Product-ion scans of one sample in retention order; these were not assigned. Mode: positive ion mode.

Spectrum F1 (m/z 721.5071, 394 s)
89.059 13
133.085 13
201.161 7
215.128 8
407.239 7
415.248 12
530.832 7
688.971 6
701.427 6
706.764 6
708.961 6
717.463 19
717.942 14
718.470 50
718.948 8
719.436 37
719.487 37
721.508 999

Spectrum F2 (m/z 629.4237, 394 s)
85.102 20
89.062 21
133.082 53
147.101 13
177.111 38
199.127 13
221.141 13
277.100 14
315.291 20
525.279 13
611.473 22
612.349 14
626.385 14
626.927 12
627.358 12
627.402 36
627.458 15
629.422 999

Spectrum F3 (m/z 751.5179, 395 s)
747.470 6
747.581 6
748.434 9
748.560 11
749.421 6
749.488 9
751.519 999

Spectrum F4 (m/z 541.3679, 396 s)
89.059 29
97.100 20
99.116 16
133.085 37
177.114 32
213.226 16
254.140 17
301.214 20
349.185 18
371.243 17
523.377 21
523.419 22
530.347 21
530.856 29
538.327 27
538.342 30
539.339 46
541.363 999

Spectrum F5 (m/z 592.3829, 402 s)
89.059 92
133.083 67
177.114 45
199.124 34
221.137 34
409.344 39
413.374 42
589.428 815
589.898 65
590.428 327
592.380 999

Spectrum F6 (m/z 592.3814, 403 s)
85.101 26
89.059 73
133.086 74
177.112 72
221.138 34
271.261 25
409.348 31
589.428 790
589.903 75
590.429 360
592.380 999

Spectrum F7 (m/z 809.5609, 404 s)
89.060 6
177.131 5
184.078 6
210.124 5
215.125 11
805.525 9
805.622 14
806.017 12
806.601 7
807.453 7
807.501 12
809.561 999

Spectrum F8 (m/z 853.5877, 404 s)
109.099 7
133.084 7
215.125 6
227.199 5
832.599 5
849.514 7
849.565 6
849.621 10
849.667 5
850.473 5
850.646 12
851.587 5
853.586 999

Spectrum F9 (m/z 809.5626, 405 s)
133.087 6
184.070 10
215.131 6
805.524 10
805.611 15
806.519 7
806.620 15
807.478 9
807.539 10
809.560 999

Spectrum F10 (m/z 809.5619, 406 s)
89.059 7
184.073 6
199.133 6
227.203 5
805.469 7
805.612 22
806.516 7
806.606 8
807.464 5
807.549 13
809.560 999

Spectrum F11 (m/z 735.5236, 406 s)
89.059 23
133.087 9
177.111 7
221.134 6
270.314 9
283.258 9
315.291 6
321.244 6
573.349 7
731.470 42
731.969 129
732.466 86
732.972 35
733.389 5
733.456 29
733.500 21
733.580 9
735.524 999

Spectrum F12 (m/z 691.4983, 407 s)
89.058 15
133.088 7
177.113 13
199.126 8
221.144 12
270.314 10
283.263 6
308.731 6
323.229 6
687.439 35
687.943 201
688.441 166
688.539 7
688.947 32
689.385 7
689.441 22
689.486 19
691.498 999

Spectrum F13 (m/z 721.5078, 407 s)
89.058 7
133.085 11
184.073 9
377.201 6
717.560 6
718.456 11
718.549 6
719.421 7
719.510 7
721.507 999

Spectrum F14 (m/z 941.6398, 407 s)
133.086 5
937.688 22
938.689 9
939.584 9
939.700 5
941.638 999

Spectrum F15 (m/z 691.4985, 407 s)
89.059 12
133.087 19
169.196 6
177.108 13
221.137 7
232.128 6
270.318 5
289.153 5
309.193 9
687.439 41
687.942 172
688.440 124
688.545 7
688.947 49
689.474 21
691.496 999

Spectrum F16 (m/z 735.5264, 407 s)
89.058 5
111.114 5
133.085 11
516.292 7
731.466 19
731.592 7
731.971 77
732.474 49
732.914 5
732.972 13
733.447 9
733.511 14
733.573 6
735.523 999

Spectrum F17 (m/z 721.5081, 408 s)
89.058 6
133.085 6
184.075 6
271.255 5
717.944 13
718.435 6
718.559 9
719.488 10
721.507 999

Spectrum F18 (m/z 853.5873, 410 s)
89.059 7
849.547 6
849.634 18
850.636 14
851.554 6
851.590 6
853.587 999

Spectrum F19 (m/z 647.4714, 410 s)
89.059 17
133.085 20
177.113 7
283.265 17
643.411 16
643.917 234
644.418 131
644.525 7
644.880 11
644.922 33
645.419 30
647.470 999

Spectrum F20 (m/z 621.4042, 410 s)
89.059 100
133.084 109
229.921 79
289.944 106
291.938 75
331.955 140
351.962 81
393.970 132
413.976 88
455.985 102
475.992 111
477.989 157
540.004 431
558.018 148
618.922 115
619.393 82
619.428 99
621.400 999

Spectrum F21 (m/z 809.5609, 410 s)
805.519 11
805.606 19
806.613 11
807.540 7
809.560 999

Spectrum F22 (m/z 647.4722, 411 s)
85.103 8
89.060 20
133.086 21
283.262 38
587.370 7
643.426 7
643.915 215
644.420 124
644.916 25
645.440 19
645.911 9
647.470 999

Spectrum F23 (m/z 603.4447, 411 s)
85.101 14
87.043 9
87.060 8
89.059 59
127.148 9
133.084 44
177.110 32
188.100 13
199.123 9
233.064 10
283.264 33
445.370 17
599.888 185
600.389 248
600.893 74
601.350 11
601.398 22
603.445 999

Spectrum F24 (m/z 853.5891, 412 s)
849.625 13
850.630 6
851.549 13
853.587 999

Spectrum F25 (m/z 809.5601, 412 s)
89.058 8
805.520 6
805.607 18
806.501 6
806.616 8
807.445 6
807.522 7
809.560 999

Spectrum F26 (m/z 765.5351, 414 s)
309.277 6
761.491 5
761.577 9
763.494 5
765.534 999

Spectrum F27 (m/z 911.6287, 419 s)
89.059 5
907.607 23
907.674 16
908.598 24
908.676 9
909.610 11
911.630 999

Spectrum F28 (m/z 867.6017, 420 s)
89.059 8
863.569 31
863.657 17
864.573 29
864.641 6
865.580 9
867.603 999

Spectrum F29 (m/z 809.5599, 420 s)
133.085 6
184.071 8
283.261 19
307.261 8
309.276 11
805.560 9
805.610 18
806.014 8
806.589 13
807.514 24
809.561 999

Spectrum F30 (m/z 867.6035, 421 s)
863.565 42
863.657 11
864.573 28
865.576 15
867.602 999

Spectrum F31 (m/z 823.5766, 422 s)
819.546 26
819.620 11
820.549 26
820.632 6
821.561 23
823.576 999

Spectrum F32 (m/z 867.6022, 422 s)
863.571 58
863.661 13
864.571 31
864.643 13
865.574 12
867.603 999

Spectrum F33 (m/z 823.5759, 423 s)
819.545 29
819.617 14
820.548 28
820.623 9
821.554 17
823.576 999

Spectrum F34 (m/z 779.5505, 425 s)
133.086 5
775.526 30
775.603 9
776.520 25
776.575 5
777.528 14
777.609 5
779.550 999

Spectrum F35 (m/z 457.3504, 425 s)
85.100 8
89.060 6
99.117 5
133.082 6
170.097 5
421.348 19
437.337 16
438.345 5
439.358 19
440.362 10
455.351 134
457.350 999

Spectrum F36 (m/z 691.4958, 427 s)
309.289 5
688.469 26
689.409 5
689.476 19
691.497 999

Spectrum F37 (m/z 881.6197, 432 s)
133.085 10
309.277 21
819.540 9
820.542 10
877.545 17
877.672 14
878.557 23
878.668 6
879.556 22
881.618 999

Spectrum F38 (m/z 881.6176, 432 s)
89.060 5
309.280 20
310.280 9
819.541 8
877.545 26
877.613 10
877.661 18
878.525 9
878.571 7
878.661 11
879.531 9
879.579 13
881.618 999

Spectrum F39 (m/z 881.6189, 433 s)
133.086 6
177.111 6
309.278 16
820.547 8
877.532 13
877.573 17
877.667 13
878.485 7
878.560 17
878.672 9
879.001 5
879.504 6
879.551 11
879.586 12
881.617 999

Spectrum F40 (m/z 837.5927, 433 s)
121.097 5
215.132 6
309.279 17
775.518 7
833.525 20
833.642 12
834.465 6
834.524 20
834.639 6
835.518 8
835.574 11
837.591 999

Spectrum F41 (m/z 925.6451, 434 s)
133.083 9
215.126 6
309.277 9
501.351 6
584.404 5
677.973 6
921.603 13
921.697 15
922.010 28
922.571 12
922.683 15
923.019 11
923.571 15
923.622 15
923.713 9
925.644 999

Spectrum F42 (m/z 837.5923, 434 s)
89.060 11
184.074 6
215.128 7
307.260 7
309.278 13
833.533 14
833.638 8
834.539 8
834.650 8
835.536 9
837.591 999

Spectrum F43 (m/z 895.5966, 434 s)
133.081 7
177.113 7
283.262 24
284.266 20
307.267 5
639.352 6
891.553 8
891.591 7
891.648 18
891.701 6
892.565 30
892.647 17
893.072 25
893.568 22
894.059 7
895.598 999

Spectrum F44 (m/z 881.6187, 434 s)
89.058 6
133.083 10
184.071 7
309.281 13
823.586 7
877.544 14
877.660 12
878.037 5
878.554 15
878.666 8
879.526 10
879.599 15
879.679 5
881.619 999

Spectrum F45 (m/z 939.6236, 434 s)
177.136 14
200.132 14
215.125 18
221.152 15
283.264 26
284.262 18
443.342 11
483.363 12
496.328 11
555.390 13
683.387 15
935.677 37
936.591 34
936.683 17
937.075 22
937.575 24
937.610 25
939.630 999

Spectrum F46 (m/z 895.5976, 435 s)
133.085 9
283.265 10
284.265 14
309.279 5
837.578 5
891.558 5
891.648 18
892.563 27
892.625 10
893.065 14
893.568 14
894.065 5
895.598 999

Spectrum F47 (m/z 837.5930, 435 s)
177.116 7
276.159 5
283.263 6
309.278 22
833.472 9
833.522 10
833.646 16
834.020 6
834.520 12
834.624 9
835.528 7
835.581 7
837.591 999

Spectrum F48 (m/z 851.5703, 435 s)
215.127 6
283.263 19
284.265 10
309.277 6
595.329 7
847.540 9
847.620 11
848.543 40
849.041 38
849.541 27
850.039 12
851.572 999

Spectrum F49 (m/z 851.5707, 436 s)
133.086 6
283.263 15
284.263 9
595.328 9
847.541 5
847.622 14
848.538 45
848.625 10
849.044 35
849.539 23
850.045 10
851.572 999

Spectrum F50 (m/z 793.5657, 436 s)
89.058 5
215.124 9
283.264 18
309.285 11
789.518 12
789.606 9
790.003 13
790.511 7
791.465 7
791.550 17
793.565 999

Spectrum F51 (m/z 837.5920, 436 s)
184.072 11
215.127 7
307.255 6
309.277 13
833.462 10
833.521 9
833.627 8
834.500 10
834.567 9
834.644 10
835.043 8
835.522 10
835.579 11
836.029 6
837.592 999

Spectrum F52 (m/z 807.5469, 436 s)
133.086 7
184.072 7
283.262 13
284.262 6
309.278 7
551.314 7
803.503 6
804.513 21
804.588 6
805.010 22
805.511 15
806.005 7
807.545 999

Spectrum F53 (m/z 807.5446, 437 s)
89.059 5
283.260 9
284.266 9
551.303 10
803.588 14
804.515 36
804.593 5
805.016 26
805.522 13
807.545 999

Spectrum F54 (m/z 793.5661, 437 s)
89.060 7
133.086 7
177.109 6
283.263 6
309.275 13
789.497 11
789.617 5
790.448 9
790.518 9
791.511 14
793.566 999

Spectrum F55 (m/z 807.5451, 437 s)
283.261 10
284.267 9
551.300 11
803.594 13
804.513 47
804.604 8
805.017 43
805.518 21
806.020 7
807.546 999

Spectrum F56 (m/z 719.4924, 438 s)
283.264 14
284.262 9
309.280 7
463.252 11
716.533 5
717.480 5
717.511 6
719.492 999

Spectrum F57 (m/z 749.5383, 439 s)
89.060 6
133.085 5
177.113 10
215.126 9
283.265 10
309.278 13
311.297 7
745.982 12
746.472 12
746.607 8
746.975 7
747.459 6
747.526 19
747.948 7
749.539 999

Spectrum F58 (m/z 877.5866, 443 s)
89.061 15
133.084 16
176.139 6
177.113 13
283.174 7
309.278 27
310.281 12
316.296 9
327.206 7
595.333 7
623.502 6
815.595 6
873.553 8
873.592 7
873.641 17
874.640 14
875.569 14
877.586 999

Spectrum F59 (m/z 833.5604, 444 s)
309.278 18
310.280 13
311.288 7
551.298 11
829.600 11
830.544 8
830.609 6
831.521 6
831.610 5
833.559 999

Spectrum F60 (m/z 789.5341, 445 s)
133.086 6
309.279 9
310.279 9
507.280 9
785.579 10
789.534 999
